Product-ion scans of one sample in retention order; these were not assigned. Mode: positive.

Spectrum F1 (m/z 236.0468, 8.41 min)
Intense at m/z 125.0014 174.0898 176.9833.
Moderate at m/z 79.0017 97.0065 104.0551 106.9950 113.0227 120.9594 130.0548 148.9896 158.9648 167.0499 173.0927 174.0994 174.1213 175.0153 175.9583 177.0535 195.0419 206.0053 223.1817.

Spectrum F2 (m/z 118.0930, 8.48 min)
Intense at m/z 98.9506 108.0402 109.9886 113.9751 115.9398.
Moderate at m/z 93.0861.

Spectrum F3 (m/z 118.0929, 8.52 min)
Intense at m/z 87.0048 95.5106 104.5054.
Moderate at m/z 86.8592 99.5423 102.0922.

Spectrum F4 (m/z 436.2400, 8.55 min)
Intense at m/z 162.0211 272.1312 290.1404 307.1715 361.1839.
Moderate at m/z 87.0281 130.0505 186.0595 187.1286 204.1627 289.1651 291.1454 328.0633 419.1993.
Faint at m/z 153.0568 188.1094 272.1535 290.2137 307.2352 322.9126 337.9972 417.7838.

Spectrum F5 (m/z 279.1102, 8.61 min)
Intense at m/z 149.0211 149.0327 176.9844 194.9920.
Moderate at m/z 121.0275 135.9442 136.9525 153.9568 177.9835 179.0009 183.0352 219.0538 219.0765 220.0619 263.0349.
Faint at m/z 90.9436 121.0368 149.0008 160.9882 161.9686 171.0364 178.9861.

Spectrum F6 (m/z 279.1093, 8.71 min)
Intense at m/z 149.0244 153.9568 176.9851 178.9994 219.0583.
Moderate at m/z 90.9628 95.0063 108.9598 135.9647 154.9651 158.9767 173.0500 177.9773 177.9875 178.9703 183.0363 188.9796 201.0458 238.0485.
Faint at m/z 136.9572 227.9246 236.0328.

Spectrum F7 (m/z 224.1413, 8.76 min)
Intense at m/z 91.0548 93.0697 165.0562.
Moderate at m/z 94.0720 121.0645 163.0397 222.1150.
Faint at m/z 77.0392 78.0467 79.0520 92.9738 95.0488 103.0535 119.0610 120.0536 123.0765 152.9735 163.0165 164.0423 164.9513 194.1194 202.9669.

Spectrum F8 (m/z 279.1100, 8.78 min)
Intense at m/z 149.0227 176.9827 219.0537.
Moderate at m/z 135.9477 153.9556 154.0782 165.9891 167.0329 171.0344 173.0524 177.0022 178.9955 201.0471 203.0004.
Faint at m/z 95.0473 102.9474 143.9670 144.9551 148.9840 162.9735 220.0596 237.0318.

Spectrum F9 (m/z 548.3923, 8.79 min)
Intense at m/z 531.3324.
Moderate at m/z 177.1124 337.2278.
Faint at m/z 102.0907 107.0908 178.9027 187.1322 187.1490 188.0590 212.0116 231.1578 239.1494 239.9277 261.1909 331.9148 381.2561 440.2853 459.0865 463.2814 519.1874 532.3320 532.3440.

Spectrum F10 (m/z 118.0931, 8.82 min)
Intense at m/z 105.0368.
Moderate at m/z 90.9480 92.9738 97.9663 101.9484 107.0353.
Faint at m/z 101.1309.

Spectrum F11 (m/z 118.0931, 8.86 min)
Intense at m/z 85.0257 87.0033 105.0334 105.0444.

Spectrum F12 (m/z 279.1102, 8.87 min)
Intense at m/z 149.0226 176.9841 219.0585.
Moderate at m/z 121.0309 150.0287 152.0697 153.9567 154.0833 171.0352 178.9913 179.0025.
Faint at m/z 89.9383 90.9501 123.0017 167.0425 178.9715 195.9963 199.9999 202.9909 203.0013 205.0154 225.8839.

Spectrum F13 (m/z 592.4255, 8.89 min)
Intense at m/z 575.3641.
Moderate at m/z 576.3638.
Faint at m/z 99.0770 107.0876 119.0159 154.0869 163.0966 167.9295 183.0089 231.1637 247.1036 283.1894 309.8389 316.2082 319.2041 399.2586 407.4849 414.8010 484.5551 576.3831 578.5901 582.7437.

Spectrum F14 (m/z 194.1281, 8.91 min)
Intense at m/z 107.0492 135.0423.
Moderate at m/z 81.0310 89.0355 105.0698 133.0647 136.0495 136.0752 138.0666 146.0223.
Faint at m/z 77.0357 91.0546 94.0619 104.0676 105.0444 117.9545 119.9597 150.1129 155.9873 184.9773 185.0773 192.0136.

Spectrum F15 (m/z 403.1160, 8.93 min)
Intense at m/z 385.0839.
Moderate at m/z 84.9590 179.0667 204.0437 286.0902 313.0929 345.0830 346.0958 358.2181 386.0800 401.2113.
Faint at m/z 121.0772 151.0540 260.8991 269.0886 296.0738 314.9844 337.7777 380.3658 382.7491 385.1247 403.1220.

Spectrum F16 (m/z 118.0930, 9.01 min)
Intense at m/z 96.5456 105.0365.
Moderate at m/z 99.2142 103.7415 106.6967 108.3093 108.8772.

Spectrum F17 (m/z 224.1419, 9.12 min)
Intense at m/z 91.0539 93.0701 121.0653 165.0563.
Moderate at m/z 79.0542 92.0607.
Faint at m/z 78.0517 94.0722 102.0443 103.0519 107.0464 118.9391 119.0452 119.0577 122.0714 135.0452 141.0014 152.9981 163.0341 165.0791 166.0548 197.9969.

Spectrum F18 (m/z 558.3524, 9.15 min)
Intense at m/z 201.0910 514.3315.
Moderate at m/z 143.0265 169.0640 183.0818 202.0912 515.3284.
Faint at m/z 118.0822 136.0825 151.0766 177.0362 181.0179 221.1351 280.9346 281.9259 339.1972 427.0748 459.1292 483.9016 496.3020 496.3231 514.3757.

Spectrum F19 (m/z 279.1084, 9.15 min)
Intense at m/z 149.0235 176.9830.
Moderate at m/z 91.0532 118.0872 153.9575 158.9713 174.0556 177.9844 178.9744 179.0027 193.0459 194.9943 196.9909 201.0449 202.1012 219.0556 246.0909.
Faint at m/z 149.9835 173.0493 174.0446 203.0008 205.0190.

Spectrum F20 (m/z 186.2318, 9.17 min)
Intense at m/z 130.1514 130.1624 146.9646.
Moderate at m/z 77.0384 84.9608 91.8686 97.9708 117.9777 132.9718 135.9647 136.9876 137.9551 148.9635 155.9720 181.9707.

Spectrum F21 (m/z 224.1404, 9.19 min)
Intense at m/z 91.0536 165.0535.
Moderate at m/z 93.0679 121.0651.
Faint at m/z 79.0534 81.0330 95.0399 102.0450 111.0443 114.9578 119.0727 121.0378 121.0789 135.0434 141.0087 158.9841 163.0360 164.0434 166.0621 176.1492 178.0724 191.9267.

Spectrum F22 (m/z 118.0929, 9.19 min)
Intense at m/z 96.0439.

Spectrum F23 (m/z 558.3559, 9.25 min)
Intense at m/z 514.3320.
Moderate at m/z 143.0277 201.0947 201.1196 202.0935 496.3157 515.3322.
Faint at m/z 114.0255 169.0671 183.0826 243.0822 322.0686 358.8413 395.1602 443.9773 460.8036 471.8845 476.1406 496.3333 497.3393 504.8849 517.1105.

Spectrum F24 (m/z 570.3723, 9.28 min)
Intense at m/z 184.0710.
Moderate at m/z 552.3223.
Faint at m/z 86.0991 125.0081 178.1214 185.0790 186.0789 229.1730 240.9912 335.9626 392.7992 412.2092 452.2439 471.9610 484.0532 506.5855 536.2590 552.3456 566.2875 566.8159 568.3112 570.3713.

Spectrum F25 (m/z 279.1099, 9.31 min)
Intense at m/z 149.0185 149.0278 176.9856.
Moderate at m/z 136.9573 152.0640 153.9546 154.0736 158.9738 170.0269 178.9753 179.0026 194.9991 201.0526 219.0577.
Faint at m/z 81.0682 95.0061 116.9623 132.9948 163.9893 180.9726 202.9909 204.9554.

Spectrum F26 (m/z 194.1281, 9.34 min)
Intense at m/z 135.0441.
Moderate at m/z 105.0649 107.0481.
Faint at m/z 79.0541 89.0384 98.9902 107.0654 107.0829 107.0939 108.0529 125.0509 133.0689 133.0901 134.0827 135.0950 136.0452 136.1182 140.9577 149.0961 169.9471 179.9547 190.9248.

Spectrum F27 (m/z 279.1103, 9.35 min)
Intense at m/z 149.0247 176.9845.
Moderate at m/z 153.9568 158.9701 158.9780 171.0350 183.0355 202.1023 219.0578.
Faint at m/z 115.0317 121.0437 136.0700 154.9596 163.9818 178.9984 188.9237 196.0223 197.0108 201.0424 202.9985 203.9946 220.0648.

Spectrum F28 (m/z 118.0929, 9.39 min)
Intense at m/z 94.0085 98.9780 102.0567 105.0420 114.0421.
Moderate at m/z 79.8968 94.0604 101.1247 111.9867.

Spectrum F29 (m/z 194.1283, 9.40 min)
Intense at m/z 135.0435.
Moderate at m/z 105.0697 107.0489.
Faint at m/z 89.0384 95.0518 96.9703 97.9935 107.0623 108.0370 118.9224 118.9658 133.0603 133.0931 134.0685 135.1181 136.0445 137.0521 147.0638 148.0736 151.9509 172.9940 190.9629.

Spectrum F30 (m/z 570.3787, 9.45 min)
Intense at m/z 184.0733.
Moderate at m/z 104.1049 412.1983 552.3167 552.3222 552.3508.
Faint at m/z 175.1125 184.0987 197.1276 198.0701 361.1461 369.1582 386.8540 413.2079 465.9211 499.5229 505.0293 526.9457 552.3577 553.3193 553.3328 553.8145.

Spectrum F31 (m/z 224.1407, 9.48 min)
Intense at m/z 91.0541 93.0688 165.0555.
Moderate at m/z 77.0370 79.0548 105.0497 121.0646.
Faint at m/z 77.0276 90.0466 90.9013 93.0779 94.0708 95.0608 102.0474 103.0535 105.0439 119.0519 138.0360 156.0638 162.0953 163.0771 166.0625.

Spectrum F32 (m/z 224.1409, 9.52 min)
Intense at m/z 91.0549 93.0692 165.0557.
Moderate at m/z 104.0448 121.0664.
Faint at m/z 92.0573 94.0708 103.0395 118.0677 119.0517 121.0991 122.0684 123.9629 135.0772 164.0815 164.9832 166.0594 168.0803 177.1034 178.1275 179.0912 192.9970.

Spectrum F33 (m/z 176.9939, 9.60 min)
Intense at m/z 137.0383.
Moderate at m/z 78.9989 91.0531 106.9878 119.0460 133.0071 138.0558 138.9548 141.9610 151.0521 155.9376 156.0504 161.0581.
Faint at m/z 135.8344.

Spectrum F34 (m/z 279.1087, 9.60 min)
Intense at m/z 149.0220 176.9832.
Moderate at m/z 135.9422 153.9537 194.9924 201.0468 202.1107 205.0141 219.0565 279.1118.
Faint at m/z 114.0258 118.0913 121.0374 143.0256 162.9735 178.9996 197.0105 200.0070 202.0215 202.0974 203.0011 247.0953.

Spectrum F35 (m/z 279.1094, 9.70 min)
Intense at m/z 135.9443 149.0210 176.9837.
Moderate at m/z 95.0046 115.0538 118.9399 128.0596 129.0714 136.9538 144.9577 148.9790 149.0352 153.9547 158.9718 177.9806 177.9920 178.9964 183.0358 194.9963 203.0026 209.9748 219.0573.

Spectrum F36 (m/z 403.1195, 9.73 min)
Intense at m/z 92.0506 93.0580 103.0410 121.0520 174.8938 184.0811 215.9145 223.0057 286.9681 291.1036 295.0950 325.0106 345.0103 363.1999 365.9094 365.9621 377.8343 385.0809 386.0776 403.1255.
Moderate at m/z 146.9766 215.8718.

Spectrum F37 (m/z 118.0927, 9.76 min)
Intense at m/z 87.0041 114.0388.
Moderate at m/z 112.9592 114.0666.

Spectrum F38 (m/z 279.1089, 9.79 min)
Intense at m/z 149.0230 176.9851 219.0561.
Moderate at m/z 114.9857 118.9517 121.0258 128.0650 148.9847 153.9541 171.0365 173.0483 173.0593 179.0073 183.0332 194.9935 201.0447 219.0421 221.0076.
Faint at m/z 118.9758 145.9663 174.0539 202.9966.

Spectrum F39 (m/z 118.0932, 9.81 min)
Intense at m/z 96.0334 111.9883.
Moderate at m/z 98.8805 105.1401.

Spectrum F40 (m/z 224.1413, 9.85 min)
Intense at m/z 93.0688 121.0644 165.0561.
Moderate at m/z 91.0555.
Faint at m/z 92.0541 94.0797 103.0768 114.0519 115.9464 119.0468 120.0541 122.0308 132.9736 136.0504 163.0353 163.0810 166.0513 167.0281 174.9870 177.9580 178.1194 210.9964.

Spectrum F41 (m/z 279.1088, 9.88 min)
Intense at m/z 149.0231 176.9853.
Moderate at m/z 129.0678 135.9457 136.9503 153.9554 158.9749 201.0452 219.0581.
Faint at m/z 91.0561 133.0230 149.0480 163.9740 167.0014 173.0515 178.9867 178.9964 196.0030 205.0127 215.9887 233.0675 277.1693.

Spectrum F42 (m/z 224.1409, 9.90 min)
Intense at m/z 165.0546.
Moderate at m/z 91.0523 93.0708 119.0516 121.0653.
Faint at m/z 77.0357 77.0424 84.9551 91.0634 101.9623 103.0534 106.0367 107.0543 111.9819 120.0618 122.0690 131.9992 159.0305 165.0850 181.0117 189.0932 202.9865.

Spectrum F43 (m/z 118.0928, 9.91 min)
Intense at m/z 105.0386.
Moderate at m/z 107.9463 113.9637.

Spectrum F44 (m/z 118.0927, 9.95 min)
Intense at m/z 92.0580 96.0409 102.9447 113.9617 115.0546 116.0288.
Moderate at m/z 82.8992 91.0575 99.9459 107.0274 116.0750.

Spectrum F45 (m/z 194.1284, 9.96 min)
Intense at m/z 135.0453.
Moderate at m/z 79.0565 107.0480 133.0632.
Faint at m/z 105.0711 106.0713 117.9312 118.9424 122.0325 125.9650 130.0716 134.0650 135.1768 136.0450 138.0612 138.0723 148.9541 170.9163 170.9463 171.9445 176.0700 186.9333.

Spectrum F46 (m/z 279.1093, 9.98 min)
Intense at m/z 149.0240 176.9836.
Moderate at m/z 89.9384 118.9435 130.9805 158.9721 166.9900 173.0483 178.9989 194.9933 196.0002 201.0512 202.9962 219.0579 219.0721 279.1134.
Faint at m/z 135.9478 151.9584 193.0629 200.0160 238.0557 240.9842.

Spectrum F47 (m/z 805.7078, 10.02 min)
Intense at m/z 251.1051 350.1841 463.2603.
Moderate at m/z 109.0801 140.0650 185.0752 212.1075 245.1337 251.1241 251.1494 311.0410 332.1965 350.1264 402.1810 408.7559 511.8188 560.7999 596.7401 641.7484 680.0521 771.9855 788.4354.

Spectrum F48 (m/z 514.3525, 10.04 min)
Intense at m/z 215.1285.
Moderate at m/z 97.1019 213.1542 479.2826 486.8087.
Faint at m/z 147.0768 159.1444 165.0732 218.8871 226.8927 295.2528 297.8547 303.1781 323.9808 355.1838 400.2645 417.2583 430.9939 435.2582 444.7808 497.2741 514.3467.

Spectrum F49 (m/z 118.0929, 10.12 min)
Intense at m/z 87.0076 115.9414.
Moderate at m/z 73.9619 77.9088 80.8712 96.8919.

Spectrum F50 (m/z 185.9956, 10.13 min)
Intense at m/z 84.9601 114.9516.
Moderate at m/z 80.9442 92.9030 93.0683 102.9758 114.9594 114.9693 116.9540 116.9673 117.9777 128.9618 133.9675 133.9764 134.9616 143.0904 143.9560 153.0568 154.9603 156.9658 182.0099 182.9840.

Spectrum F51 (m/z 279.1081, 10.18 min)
Intense at m/z 149.0227 176.9819.
Moderate at m/z 84.9593 136.9532 148.9887 153.9564 154.9677 158.9767 159.9691 160.9912 162.9726 171.0359 176.9997 178.9826 179.0059 188.9227 194.9981 195.9924 201.0441 202.9996 219.0541 236.0346.

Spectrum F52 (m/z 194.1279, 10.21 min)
Intense at m/z 135.0444.
Moderate at m/z 107.0479 107.0575 133.0620 134.0673.
Faint at m/z 84.9579 89.0369 91.0590 96.0784 105.0428 105.0679 106.0746 107.9320 108.0466 110.0753 136.0504 136.0647 146.9747 150.9562 165.9989 186.9333 194.1300.

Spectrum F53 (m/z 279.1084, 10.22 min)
Intense at m/z 149.0228.
Moderate at m/z 153.9568 176.9853 219.0562.
Faint at m/z 95.0036 118.9391 129.9773 132.9481 133.9888 135.9465 136.9532 136.9563 158.9745 162.1069 163.9776 177.9809 179.0021 194.9984 196.0088 201.0457 205.0156 226.8938.

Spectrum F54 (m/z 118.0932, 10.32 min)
Intense at m/z 88.0474 91.0531 105.0350 111.9835.
Moderate at m/z 90.9013 104.9863 107.8811.

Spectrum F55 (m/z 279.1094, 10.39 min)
Intense at m/z 149.0220 176.9830 219.0519.
Moderate at m/z 132.9938 136.9565 148.9904 150.0256 153.9549 173.0519 177.0070 177.9812 201.0445 201.0550 202.9991 219.0736 238.0540.
Faint at m/z 118.9441 159.9700 176.9975 178.9919 194.9917 219.0264.

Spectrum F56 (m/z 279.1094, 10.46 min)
Intense at m/z 136.9533 149.0220 176.9851 219.0538.
Moderate at m/z 95.0026 135.9474 153.9560 171.0320 177.9848 179.0010 196.0013 201.0465 204.0050 238.0480.
Faint at m/z 97.1060 150.0082 150.0259 179.0119 197.9430 217.9934 221.0599 251.0392.

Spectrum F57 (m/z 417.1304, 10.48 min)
Intense at m/z 295.0898 345.0871 400.0952 400.1007.
Moderate at m/z 98.9871 176.9364 180.0635 180.8891 224.8961 253.0977 264.0189 269.0146 269.9193 276.0108 278.8689 301.1197 303.8517 313.1004 316.8808 348.9004 399.0980 411.9779.

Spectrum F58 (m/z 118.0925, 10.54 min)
Intense at m/z 91.0502 105.0365 106.0273 107.0195 113.9653.

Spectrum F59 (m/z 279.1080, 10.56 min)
Intense at m/z 149.0231 176.9840 202.9981 219.0563.
Moderate at m/z 130.9740 135.9442 153.0696 153.0804 153.9530 178.9989 180.9830 183.0342 201.0445 203.0088.
Faint at m/z 118.9441 131.9763 142.0193 159.9693 177.9886 203.0214 213.9015 238.8808.

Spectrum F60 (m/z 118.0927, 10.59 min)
Intense at m/z 90.9042 95.0145 96.0094 105.0334 107.9495 111.9851 113.9669.
Moderate at m/z 106.8770 116.0915.
